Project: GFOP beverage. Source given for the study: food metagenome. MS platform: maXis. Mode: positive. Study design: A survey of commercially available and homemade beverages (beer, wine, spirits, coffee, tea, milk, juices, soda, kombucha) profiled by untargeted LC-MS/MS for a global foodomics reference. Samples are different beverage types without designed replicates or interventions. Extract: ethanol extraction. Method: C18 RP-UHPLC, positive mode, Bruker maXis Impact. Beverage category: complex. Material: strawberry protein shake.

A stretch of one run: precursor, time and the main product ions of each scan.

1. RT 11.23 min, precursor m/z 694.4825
above 50% of base peak: m/z 694.4844
5-20%: m/z 637.4868
below 5%: m/z 309.2838 638.5043 311.2974 692.4744 692.1455 691.4805 692.8086 692.9745 80.9501 639.5012 117.0918 335.2626

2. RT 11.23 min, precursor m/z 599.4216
above 50% of base peak: m/z 599.4225
below 5%: m/z 311.2963

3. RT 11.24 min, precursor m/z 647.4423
above 50% of base peak: m/z 647.4456
below 5%: m/z 643.9452 255.1682

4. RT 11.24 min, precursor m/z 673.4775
above 50% of base peak: m/z 673.4779
5-20%: m/z 309.2821 671.7708 365.1105
below 5%: m/z 671.4623 671.5507 261.2256 573.4964 671.6047 197.0854 175.1351

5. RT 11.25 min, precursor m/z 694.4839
above 50% of base peak: m/z 694.4848
5-20%: m/z 691.8043
below 5%: m/z 309.2859 692.1430 691.4793 311.2960 692.4792 692.8057 411.2742 365.1214 692.9648 597.4968 595.4948 190.9090 691.1234 575.5172

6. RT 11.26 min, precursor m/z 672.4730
above 50% of base peak: m/z 672.4702
below 5%: m/z 309.2896 311.3024 575.5093 669.5084 284.2740 365.1120

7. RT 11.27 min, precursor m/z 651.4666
above 50% of base peak: m/z 648.4510 651.4629 648.1161
20-50%: m/z 648.7850 649.1198
5-20%: m/z 649.4479 647.7819 649.9404
below 5%: m/z 365.1126

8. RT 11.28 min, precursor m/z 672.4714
above 50% of base peak: m/z 672.4722
below 5%: m/z 309.2828 365.1134 237.1120 651.4382

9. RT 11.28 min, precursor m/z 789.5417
above 50% of base peak: m/z 789.5464
below 5%: m/z 309.2857 184.0775 787.5502 124.0889

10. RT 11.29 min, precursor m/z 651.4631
above 50% of base peak: m/z 648.4509 648.1161 651.4641
20-50%: m/z 648.7842 649.1207
5-20%: m/z 647.7794 649.4432
below 5%: m/z 309.2894 649.9318

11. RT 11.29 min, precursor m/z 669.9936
above 50% of base peak: m/z 666.4645 311.3002 309.2884 667.4706 666.9672 648.6563
20-50%: m/z 382.3946 384.4095 365.1151 667.1193 383.4049 666.6617 667.4241 667.6626 667.9654 123.0438 575.5150 666.7902

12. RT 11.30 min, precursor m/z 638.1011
above 50% of base peak: m/z 638.1021
20-50%: m/z 636.4568
5-20%: m/z 283.2678 311.2996 635.4510 117.0944 447.2931 387.2462 99.0838
below 5%: m/z 635.9475

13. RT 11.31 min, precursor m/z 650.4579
above 50% of base peak: m/z 650.4585 648.4514 648.1155
20-50%: m/z 648.7879 647.7800 647.4435
below 5%: m/z 309.2820 648.9282

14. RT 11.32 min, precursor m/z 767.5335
above 50% of base peak: m/z 767.5336
5-20%: m/z 765.1845 765.5226
below 5%: m/z 764.8463 765.8563 309.2829 184.0800 764.5471 236.2404 101.0748 766.0226 181.0893

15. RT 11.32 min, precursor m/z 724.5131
above 50% of base peak: m/z 724.5139
20-50%: m/z 685.4462
5-20%: m/z 722.7310 722.9894 722.4899 686.4406 721.5073 721.1649
below 5%: m/z 721.8257

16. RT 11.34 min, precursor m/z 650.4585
above 50% of base peak: m/z 650.4592 648.1170 648.4514
20-50%: m/z 648.7849 647.4445
5-20%: m/z 647.7797
below 5%: m/z 309.2836

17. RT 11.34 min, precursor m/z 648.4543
above 50% of base peak: m/z 648.4518
5-20%: m/z 644.9651
below 5%: m/z 645.4685 309.2826 645.5194

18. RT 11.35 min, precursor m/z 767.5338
above 50% of base peak: m/z 767.5353
20-50%: m/z 765.1869
5-20%: m/z 765.5208 765.8572 764.8536 309.2860 184.0768
below 5%: m/z 765.6469 763.5574 765.6002 365.1145

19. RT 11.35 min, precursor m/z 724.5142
above 50% of base peak: m/z 724.5135
20-50%: m/z 685.4509 722.4893
5-20%: m/z 722.7324 722.9818 686.4518 721.4932 623.5146 551.3350 601.5280 720.8298 721.6441
below 5%: m/z 495.2800 607.4033 117.0930 721.8287

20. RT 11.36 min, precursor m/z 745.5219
above 50% of base peak: m/z 745.5206
below 5%: m/z 309.2856 743.5242 575.4384 197.0804 702.4465 741.8366 700.4652

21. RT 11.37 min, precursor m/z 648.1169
above 50% of base peak: m/z 648.1187
below 5%: m/z 644.9554 645.5051 309.2852 645.6962 115.0795 632.4229 646.4547 644.4521 117.0921 645.5646 365.1108

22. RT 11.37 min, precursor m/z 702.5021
above 50% of base peak: m/z 702.5005
20-50%: m/z 700.9715 700.7183 700.4720
5-20%: m/z 365.1116 384.3371
below 5%: m/z 700.5458 535.4453 117.0920 203.0563 648.7830

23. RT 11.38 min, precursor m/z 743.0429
above 50% of base peak: m/z 739.5172 740.5199 740.0205
20-50%: m/z 309.2867 741.0192 740.8369 741.5103 740.1706
5-20%: m/z 741.1701 740.7108 696.8303

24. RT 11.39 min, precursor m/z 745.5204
above 50% of base peak: m/z 745.5194
below 5%: m/z 309.2854 743.5192 724.4899

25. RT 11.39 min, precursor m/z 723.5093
above 50% of base peak: m/z 723.5067
5-20%: m/z 685.4454 309.2849 721.4970
below 5%: m/z 720.8198 551.3306 495.2773 686.4550 601.5302 721.6335 439.2166 365.1107 607.3926 721.1476 115.0763 552.3568 721.8134 721.9792

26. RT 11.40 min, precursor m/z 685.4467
above 50% of base peak: m/z 685.4474
5-20%: m/z 682.4758 682.8081 629.3782 682.1378
below 5%: m/z 681.9593 365.1161 589.5017 683.4444 683.6357 115.0763 547.4773 157.1246 681.8021

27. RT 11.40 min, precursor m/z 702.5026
above 50% of base peak: m/z 702.5005
20-50%: m/z 700.9700 700.7202 700.4715
5-20%: m/z 365.1128 535.4429
below 5%: m/z 309.2923 601.5352 203.0601 700.1292

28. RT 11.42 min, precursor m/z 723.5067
above 50% of base peak: m/z 723.5082
below 5%: m/z 721.4951 685.4493 309.2821 720.8237 721.1579 721.8271 365.1107 686.4521 551.3403 495.2758 439.2080 623.5128 607.4023

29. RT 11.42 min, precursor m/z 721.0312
above 50% of base peak: m/z 717.5029 718.0109 309.2825
20-50%: m/z 719.5160 718.9782 678.7022 685.4479 718.4738 718.5247 719.4558 623.5169

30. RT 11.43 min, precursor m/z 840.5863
above 50% of base peak: m/z 838.6517 840.5833
5-20%: m/z 838.5820 838.9094 837.9036 838.2388
below 5%: m/z 837.5837

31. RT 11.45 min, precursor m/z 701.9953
above 50% of base peak: m/z 701.9951
5-20%: m/z 700.4735 365.1148
below 5%: m/z 309.2865 700.1345 633.5191 698.6616 667.9702

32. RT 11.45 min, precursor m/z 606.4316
above 50% of base peak: m/z 606.4340
5-20%: m/z 585.5479 604.4288
below 5%: m/z 283.2691 603.5516 603.4185 216.0010 309.2860

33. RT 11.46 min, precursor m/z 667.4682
above 50% of base peak: m/z 667.4626
20-50%: m/z 665.4799 311.3009
5-20%: m/z 664.9763 664.4730 283.2675
below 5%: m/z 664.2047 665.5828 186.1272 663.9308 365.1093

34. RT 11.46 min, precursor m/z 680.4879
above 50% of base peak: m/z 680.4860
20-50%: m/z 678.7071 678.9595
5-20%: m/z 678.4537
below 5%: m/z 677.4725 677.1233 678.1993 365.1119 677.6747

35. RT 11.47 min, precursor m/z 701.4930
above 50% of base peak: m/z 701.4946
below 5%: m/z 365.1143 309.2840 181.0872 633.5174 698.4844 203.0571 384.3276 699.5266

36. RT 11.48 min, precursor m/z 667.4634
above 50% of base peak: m/z 667.4630
20-50%: m/z 311.2986 665.4821
5-20%: m/z 664.4777 312.3011 664.9781
below 5%: m/z 283.2693 365.1071 665.5706 185.1206 175.1369

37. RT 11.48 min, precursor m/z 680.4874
above 50% of base peak: m/z 680.4880
20-50%: m/z 678.7056
5-20%: m/z 678.9632 678.4547 677.4573 678.5178
below 5%: m/z 309.2886 607.4053 678.2570

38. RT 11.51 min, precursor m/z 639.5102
above 50% of base peak: m/z 639.5071
5-20%: m/z 311.3024 283.2664
below 5%: m/z 637.7676

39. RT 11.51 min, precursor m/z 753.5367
above 50% of base peak: m/z 753.5355
5-20%: m/z 751.5817 639.5103 751.9996
below 5%: m/z 750.5216 750.1905 750.8488

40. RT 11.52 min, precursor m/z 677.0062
above 50% of base peak: m/z 309.2819 674.4696 673.4788 673.6053 613.4951 673.9839 184.0760 674.7000

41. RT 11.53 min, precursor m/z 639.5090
above 50% of base peak: m/z 639.5083
5-20%: m/z 283.2682 311.2996 312.3075
below 5%: m/z 637.7627 637.3640 637.5943 637.9604

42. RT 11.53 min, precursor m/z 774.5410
above 50% of base peak: m/z 774.5430
20-50%: m/z 639.5093
5-20%: m/z 640.5122 641.5190
below 5%: m/z 184.0762 309.2879 772.5795 158.9663 613.4870

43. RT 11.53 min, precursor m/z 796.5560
above 50% of base peak: m/z 796.5582
5-20%: m/z 793.8754 794.2130 639.5120 793.5492 794.5610
below 5%: m/z 640.5187 184.0797 794.8676 309.2848 793.0698 794.0612

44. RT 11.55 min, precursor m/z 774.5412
above 50% of base peak: m/z 774.5424
5-20%: m/z 639.5056
below 5%: m/z 184.0778 640.5156 309.2866 772.5433 641.5156 157.1270 772.0685 770.8516 771.6678

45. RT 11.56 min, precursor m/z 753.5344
above 50% of base peak: m/z 753.5388
5-20%: m/z 751.5950 751.5212 639.5082
below 5%: m/z 309.2844 750.1885 365.1167

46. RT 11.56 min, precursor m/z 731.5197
above 50% of base peak: m/z 731.5197
5-20%: m/z 729.4918
below 5%: m/z 637.4962 730.0142 117.0940 728.5165 729.6331

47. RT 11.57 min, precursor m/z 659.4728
above 50% of base peak: m/z 657.4665 657.9686
20-50%: m/z 657.7856
5-20%: m/z 659.4769 656.6906 657.1964 656.9437
below 5%: m/z 656.4454 642.1157

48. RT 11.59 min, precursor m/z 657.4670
above 50% of base peak: m/z 657.4648
below 5%: m/z 309.2856

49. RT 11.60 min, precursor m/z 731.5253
above 50% of base peak: m/z 731.5207
5-20%: m/z 729.4776
below 5%: m/z 687.4487

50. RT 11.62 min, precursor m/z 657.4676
above 50% of base peak: m/z 657.4653 657.9672
5-20%: m/z 657.7853 657.5922 656.4518
below 5%: m/z 656.6882 657.1895 656.5621

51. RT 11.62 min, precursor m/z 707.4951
above 50% of base peak: m/z 639.5073 640.5143
20-50%: m/z 704.4760 704.2258
5-20%: m/z 641.5067 705.4977 707.4846 703.9727 704.7256 359.2650
below 5%: m/z 365.1144 704.9772

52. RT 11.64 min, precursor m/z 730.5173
above 50% of base peak: m/z 730.5162
5-20%: m/z 686.4526
below 5%: m/z 726.9969 309.2808 687.4446 726.7341 728.4972 727.4803 727.2462 685.4504 635.4844 310.2847 659.5261 341.1794

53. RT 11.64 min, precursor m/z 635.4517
above 50% of base peak: m/z 635.4526
5-20%: m/z 283.2712 633.4471
below 5%: m/z 311.2971 633.1125 335.2647 339.2959 632.7754

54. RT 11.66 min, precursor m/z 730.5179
above 50% of base peak: m/z 730.5161
below 5%: m/z 309.2835 686.4551 726.9802 727.5113 660.5473 728.5718

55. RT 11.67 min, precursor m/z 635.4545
above 50% of base peak: m/z 635.4546
5-20%: m/z 283.2671 311.3013 309.2871 633.4517
below 5%: m/z 633.5104 632.7671 633.7747 633.4116

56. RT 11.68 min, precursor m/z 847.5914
above 50% of base peak: m/z 847.5897
below 5%: m/z 845.6099 309.2918 843.5823

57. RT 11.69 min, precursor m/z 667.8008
above 50% of base peak: m/z 667.8014
20-50%: m/z 311.3013
below 5%: m/z 283.2675 312.3050 365.1137 664.5448 665.4564 447.3047

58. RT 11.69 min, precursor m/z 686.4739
above 50% of base peak: m/z 686.4741
below 5%: m/z 682.9583 667.4708 682.4492 683.5189 684.4479

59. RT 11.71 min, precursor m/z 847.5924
above 50% of base peak: m/z 847.5923
5-20%: m/z 794.2110 823.9064 843.6061 575.5170

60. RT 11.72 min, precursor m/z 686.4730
above 50% of base peak: m/z 686.4733
below 5%: m/z 682.9694 683.4633 181.0883 547.4836 684.7800 437.2695 645.7775 683.2205

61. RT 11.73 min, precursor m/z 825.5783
above 50% of base peak: m/z 825.5793
20-50%: m/z 823.9014
5-20%: m/z 823.5663
below 5%: m/z 823.2411 157.1290 309.2875 165.1153 822.6261

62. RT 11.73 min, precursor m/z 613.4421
above 50% of base peak: m/z 613.4409
5-20%: m/z 283.2697
below 5%: m/z 611.3483 611.5868

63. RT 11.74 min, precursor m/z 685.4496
above 50% of base peak: m/z 685.4494
below 5%: m/z 682.2127 682.4612 681.9608 682.7135 683.4515

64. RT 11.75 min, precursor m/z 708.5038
above 50% of base peak: m/z 708.5027
5-20%: m/z 607.4026 663.4669 495.2762 551.3433
below 5%: m/z 664.4712 705.4868 705.1473 705.8143 687.4774 611.4841 608.4064 704.9707 309.2864 552.3514 686.8053 706.4934 609.4072

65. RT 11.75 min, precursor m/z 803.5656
above 50% of base peak: m/z 803.5633
below 5%: m/z 309.2882 139.0972 801.5742 138.1006 802.0585 664.3237 203.0632 140.0855 144.0793 685.4447 310.2839 800.5661

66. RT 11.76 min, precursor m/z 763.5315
above 50% of base peak: m/z 101.0738
20-50%: m/z 760.5483
5-20%: m/z 761.0490 761.5424 759.8530
below 5%: m/z 760.0386

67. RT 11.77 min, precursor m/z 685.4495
above 50% of base peak: m/z 685.4495

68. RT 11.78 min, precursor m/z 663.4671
above 50% of base peak: m/z 495.2760 551.3392
20-50%: m/z 607.4029 496.2794 552.3416 439.2125
5-20%: m/z 608.4084 663.4636 440.2159 383.1483 553.3453
below 5%: m/z 609.4133 497.2814 660.4486

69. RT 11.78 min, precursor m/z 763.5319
above 50% of base peak: m/z 101.0737
20-50%: m/z 760.5456
5-20%: m/z 761.0444 761.5432 102.0767

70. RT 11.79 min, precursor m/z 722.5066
above 50% of base peak: m/z 685.4491
20-50%: m/z 686.4519
5-20%: m/z 551.3388 607.4034 495.2758 663.4669 552.3418 608.4062
below 5%: m/z 664.4716 496.2799

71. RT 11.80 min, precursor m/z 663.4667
above 50% of base peak: m/z 495.2756 551.3401
20-50%: m/z 607.4040 439.2117 496.2808 552.3444
5-20%: m/z 608.4069 663.4695 440.2165 383.1490 497.2839
below 5%: m/z 553.3467 609.4140 384.1515

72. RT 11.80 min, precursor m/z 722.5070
above 50% of base peak: m/z 685.4496
20-50%: m/z 686.4525
5-20%: m/z 551.3401 607.4026 495.2755 663.4681
below 5%: m/z 608.4062 552.3422 664.4725 496.2780

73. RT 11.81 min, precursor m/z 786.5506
above 50% of base peak: m/z 124.0900
20-50%: m/z 783.0581 125.0848
5-20%: m/z 782.5485 783.5605 551.3405 607.4012 663.4707 123.0965 495.2747 184.0752
below 5%: m/z 608.4038 784.0709 784.5376

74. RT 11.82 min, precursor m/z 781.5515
above 50% of base peak: m/z 781.5510
5-20%: m/z 779.5433 779.8745 124.0904 184.0781
below 5%: m/z 779.2087 607.3995 123.0942 125.0867 551.3405 778.1905 309.2877 663.4578 778.5471 664.4724 137.0647 608.4081 116.0683
